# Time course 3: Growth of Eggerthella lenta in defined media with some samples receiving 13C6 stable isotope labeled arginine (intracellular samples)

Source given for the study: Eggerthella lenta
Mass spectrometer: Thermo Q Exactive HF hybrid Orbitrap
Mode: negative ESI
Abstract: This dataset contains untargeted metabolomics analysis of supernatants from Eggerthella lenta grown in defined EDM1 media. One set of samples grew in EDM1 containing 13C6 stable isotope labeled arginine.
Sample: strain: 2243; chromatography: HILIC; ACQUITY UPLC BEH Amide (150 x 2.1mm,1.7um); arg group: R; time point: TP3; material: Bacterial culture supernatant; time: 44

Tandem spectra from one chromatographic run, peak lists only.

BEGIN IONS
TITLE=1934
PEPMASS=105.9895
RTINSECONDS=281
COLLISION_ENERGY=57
53.6725 27
54.9603 27
59.9964 999
61.8556 29
79.5740 30
99.1657 27
105.9895 123
END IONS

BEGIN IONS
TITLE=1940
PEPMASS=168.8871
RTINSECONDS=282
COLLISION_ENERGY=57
61.9883 174
122.8942 999
END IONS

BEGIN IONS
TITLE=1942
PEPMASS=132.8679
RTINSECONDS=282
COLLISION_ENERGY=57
132.8679 999
132.8942 15
END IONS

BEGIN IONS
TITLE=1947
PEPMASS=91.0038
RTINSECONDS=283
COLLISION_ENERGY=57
84.0794 999
END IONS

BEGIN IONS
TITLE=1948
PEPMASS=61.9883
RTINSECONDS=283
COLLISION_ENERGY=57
61.9883 999
END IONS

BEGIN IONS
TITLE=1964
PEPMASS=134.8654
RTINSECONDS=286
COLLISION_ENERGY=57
119.6061 10
123.8965 10
134.8655 999
END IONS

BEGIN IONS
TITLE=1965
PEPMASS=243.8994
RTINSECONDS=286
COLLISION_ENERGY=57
61.9883 999
89.9257 40
103.9203 49
197.9068 152
215.9197 32
243.8994 382
END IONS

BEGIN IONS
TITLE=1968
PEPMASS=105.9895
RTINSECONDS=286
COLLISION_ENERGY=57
59.9964 999
75.4354 32
78.5645 30
105.9894 138
END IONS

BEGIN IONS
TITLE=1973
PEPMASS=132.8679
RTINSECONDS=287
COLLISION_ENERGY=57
92.9735 7
132.8680 999
END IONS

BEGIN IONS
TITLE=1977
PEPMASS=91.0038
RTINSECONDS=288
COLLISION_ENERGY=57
54.8937 999
59.7289 994
75.4064 925
86.2420 967
END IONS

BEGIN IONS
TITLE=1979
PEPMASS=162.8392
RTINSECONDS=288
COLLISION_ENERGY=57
61.9883 160
89.9255 27
162.8393 999
END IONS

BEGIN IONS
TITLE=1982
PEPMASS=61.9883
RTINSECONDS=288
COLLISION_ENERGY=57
61.9883 999
END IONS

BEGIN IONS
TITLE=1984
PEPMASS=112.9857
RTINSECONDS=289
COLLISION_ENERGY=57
68.9958 999
112.9859 40
END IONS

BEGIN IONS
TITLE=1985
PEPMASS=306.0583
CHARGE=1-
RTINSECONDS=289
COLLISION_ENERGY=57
50.4352 20
61.9883 999
71.7489 22
76.5684 26
80.9138 24
83.5512 20
118.4368 26
291.4183 21
302.1116 22
END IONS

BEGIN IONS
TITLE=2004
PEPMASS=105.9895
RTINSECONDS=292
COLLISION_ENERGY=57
59.9964 999
72.4386 34
105.9893 116
END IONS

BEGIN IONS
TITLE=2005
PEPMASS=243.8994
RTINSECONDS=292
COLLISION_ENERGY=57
61.9883 999
89.9261 25
103.9204 29
197.9066 170
215.9200 36
243.8998 333
END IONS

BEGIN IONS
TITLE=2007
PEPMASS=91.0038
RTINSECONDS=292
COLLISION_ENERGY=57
54.0367 844
59.8235 851
60.8272 906
62.4612 999
69.4431 834
END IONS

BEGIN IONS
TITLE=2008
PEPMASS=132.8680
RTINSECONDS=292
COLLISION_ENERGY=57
109.0817 8
132.8679 999
END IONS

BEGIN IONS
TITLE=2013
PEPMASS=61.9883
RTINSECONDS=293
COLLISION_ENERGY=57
61.9883 999
END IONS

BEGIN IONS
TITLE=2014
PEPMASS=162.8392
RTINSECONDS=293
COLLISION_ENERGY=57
61.0005 25
61.9883 140
66.0098 31
78.0318 19
162.8392 999
END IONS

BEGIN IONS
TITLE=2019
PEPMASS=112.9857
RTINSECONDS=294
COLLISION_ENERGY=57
68.9958 999
112.9859 46
END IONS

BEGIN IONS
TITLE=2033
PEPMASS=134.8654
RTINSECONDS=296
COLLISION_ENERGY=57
64.9216 8
99.9257 9
134.8654 999
END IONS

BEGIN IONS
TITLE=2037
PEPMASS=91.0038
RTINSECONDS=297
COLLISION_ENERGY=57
60.3718 904
63.7733 926
67.3832 999
67.4448 924
END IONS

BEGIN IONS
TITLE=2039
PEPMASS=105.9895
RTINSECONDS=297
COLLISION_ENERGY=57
59.9964 999
69.3672 31
69.5370 32
87.5952 36
105.9893 121
END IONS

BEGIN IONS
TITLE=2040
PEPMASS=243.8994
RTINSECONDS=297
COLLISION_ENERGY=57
61.9883 999
89.9256 21
103.9202 41
197.9069 179
215.9197 34
243.8997 379
END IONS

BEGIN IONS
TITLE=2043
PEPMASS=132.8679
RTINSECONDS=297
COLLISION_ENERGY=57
89.0417 7
109.0565 7
132.8679 999
END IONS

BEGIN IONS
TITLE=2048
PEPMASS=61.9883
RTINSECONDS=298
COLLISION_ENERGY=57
61.9883 999
END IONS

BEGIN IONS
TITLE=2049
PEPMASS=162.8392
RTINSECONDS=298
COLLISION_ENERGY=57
61.9882 109
103.9207 15
118.9932 17
162.8392 999
END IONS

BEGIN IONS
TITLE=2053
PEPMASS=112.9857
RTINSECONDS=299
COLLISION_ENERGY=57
68.9958 999
112.9858 39
END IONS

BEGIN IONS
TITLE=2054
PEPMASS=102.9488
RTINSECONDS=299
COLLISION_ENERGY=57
58.2602 322
59.0136 645
62.5352 304
68.5703 271
75.7060 339
81.2918 314
87.9252 999
89.9257 399
98.6102 329
END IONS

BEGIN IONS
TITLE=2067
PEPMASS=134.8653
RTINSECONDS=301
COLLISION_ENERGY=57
134.0476 8
134.8350 13
134.8654 999
134.8904 15
END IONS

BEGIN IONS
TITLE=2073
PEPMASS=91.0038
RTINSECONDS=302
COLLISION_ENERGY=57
61.1759 886
66.8553 999
END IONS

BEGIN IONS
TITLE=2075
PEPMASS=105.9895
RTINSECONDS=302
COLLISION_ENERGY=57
59.9965 999
101.9849 41
105.9893 97
END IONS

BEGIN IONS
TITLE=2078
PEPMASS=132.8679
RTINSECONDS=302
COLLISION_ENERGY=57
132.8428 16
132.8679 999
132.8992 15
END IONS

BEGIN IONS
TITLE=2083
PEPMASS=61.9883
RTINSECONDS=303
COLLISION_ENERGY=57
61.9883 999
END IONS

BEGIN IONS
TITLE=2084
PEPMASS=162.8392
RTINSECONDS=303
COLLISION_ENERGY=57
61.9883 94
66.0096 16
67.0445 12
81.9221 12
110.9277 13
138.0447 13
144.9047 12
162.8392 999
END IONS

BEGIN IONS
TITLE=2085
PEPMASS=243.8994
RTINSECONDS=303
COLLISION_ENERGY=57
61.9883 999
89.9252 23
103.9201 47
105.9248 26
151.9142 27
197.9070 150
215.9199 28
243.8999 409
END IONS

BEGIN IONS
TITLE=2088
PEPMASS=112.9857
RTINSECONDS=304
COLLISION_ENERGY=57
68.9958 999
112.9854 30
END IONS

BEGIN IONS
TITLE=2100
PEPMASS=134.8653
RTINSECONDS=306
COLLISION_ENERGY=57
89.9525 6
134.8654 999
END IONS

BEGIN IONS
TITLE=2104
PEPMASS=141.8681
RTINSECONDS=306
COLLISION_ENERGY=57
57.4526 102
61.2680 89
141.8683 999
END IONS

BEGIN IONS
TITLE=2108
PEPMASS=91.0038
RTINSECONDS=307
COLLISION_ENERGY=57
52.2133 940
53.0542 861
63.5615 932
68.1136 999
86.2316 828
END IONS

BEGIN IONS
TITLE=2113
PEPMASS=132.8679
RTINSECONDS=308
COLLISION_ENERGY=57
132.8434 14
132.8679 999
132.8992 10
133.0665 12
END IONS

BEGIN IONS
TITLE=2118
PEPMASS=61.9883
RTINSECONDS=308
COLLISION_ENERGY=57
61.9883 999
END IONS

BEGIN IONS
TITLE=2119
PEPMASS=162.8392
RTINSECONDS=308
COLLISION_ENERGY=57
51.9900 9
61.9881 54
104.9093 9
151.9120 8
162.8393 999
END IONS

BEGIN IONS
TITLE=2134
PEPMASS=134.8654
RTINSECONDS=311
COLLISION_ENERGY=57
104.9078 7
134.8654 999
END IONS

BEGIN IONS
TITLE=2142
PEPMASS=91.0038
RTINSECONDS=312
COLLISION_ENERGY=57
52.3436 999
62.3992 981
63.0939 949
END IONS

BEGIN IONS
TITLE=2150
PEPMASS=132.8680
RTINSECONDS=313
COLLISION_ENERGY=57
132.8383 12
132.8680 999
132.8921 19
133.0672 13
END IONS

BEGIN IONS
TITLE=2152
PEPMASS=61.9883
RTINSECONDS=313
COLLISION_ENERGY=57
61.9883 999
END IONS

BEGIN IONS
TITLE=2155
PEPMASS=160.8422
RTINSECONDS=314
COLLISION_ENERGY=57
61.9883 18
160.8423 999
END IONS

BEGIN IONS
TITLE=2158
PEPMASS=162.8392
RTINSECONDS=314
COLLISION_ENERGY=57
61.9883 62
66.0098 12
97.9886 9
162.8392 999
END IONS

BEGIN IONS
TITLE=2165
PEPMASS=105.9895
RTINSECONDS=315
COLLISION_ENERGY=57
59.9964 999
63.0359 43
77.8975 49
105.9896 101
END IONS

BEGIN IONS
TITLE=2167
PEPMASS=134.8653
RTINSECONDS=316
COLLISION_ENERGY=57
58.0082 6
107.0366 7
134.8655 999
END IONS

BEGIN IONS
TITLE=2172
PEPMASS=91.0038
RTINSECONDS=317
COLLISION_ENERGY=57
75.8006 982
75.9351 999
END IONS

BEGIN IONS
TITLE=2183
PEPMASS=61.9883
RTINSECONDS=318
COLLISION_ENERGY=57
61.9883 999
END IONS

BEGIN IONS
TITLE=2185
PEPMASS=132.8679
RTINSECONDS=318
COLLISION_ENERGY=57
67.9628 8
83.9833 10
104.9105 9
122.1037 10
132.8680 999
END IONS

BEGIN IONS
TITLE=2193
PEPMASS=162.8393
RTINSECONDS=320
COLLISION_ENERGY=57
61.9883 56
66.0099 11
104.9118 10
162.8393 999
END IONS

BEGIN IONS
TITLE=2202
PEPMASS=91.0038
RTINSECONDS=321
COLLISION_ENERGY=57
75.7832 891
79.4323 999
END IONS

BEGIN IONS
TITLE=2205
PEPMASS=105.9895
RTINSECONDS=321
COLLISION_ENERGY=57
59.9964 999
93.9260 49
102.9608 52
105.9892 132
END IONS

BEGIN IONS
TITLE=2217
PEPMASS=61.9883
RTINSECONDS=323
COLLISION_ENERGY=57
61.9883 999
END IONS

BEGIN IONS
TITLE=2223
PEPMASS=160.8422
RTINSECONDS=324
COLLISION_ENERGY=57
160.8011 16
160.8423 999
160.8741 15
160.8909 9
END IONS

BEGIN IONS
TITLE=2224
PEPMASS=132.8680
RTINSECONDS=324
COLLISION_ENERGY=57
132.8372 16
132.8680 999
132.8925 22
END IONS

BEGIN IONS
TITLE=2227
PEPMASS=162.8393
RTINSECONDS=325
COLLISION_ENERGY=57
61.9882 43
106.1025 9
117.8623 10
162.8393 999
END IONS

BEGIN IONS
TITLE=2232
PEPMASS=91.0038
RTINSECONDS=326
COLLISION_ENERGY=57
64.6321 889
73.2980 999
85.9230 915
END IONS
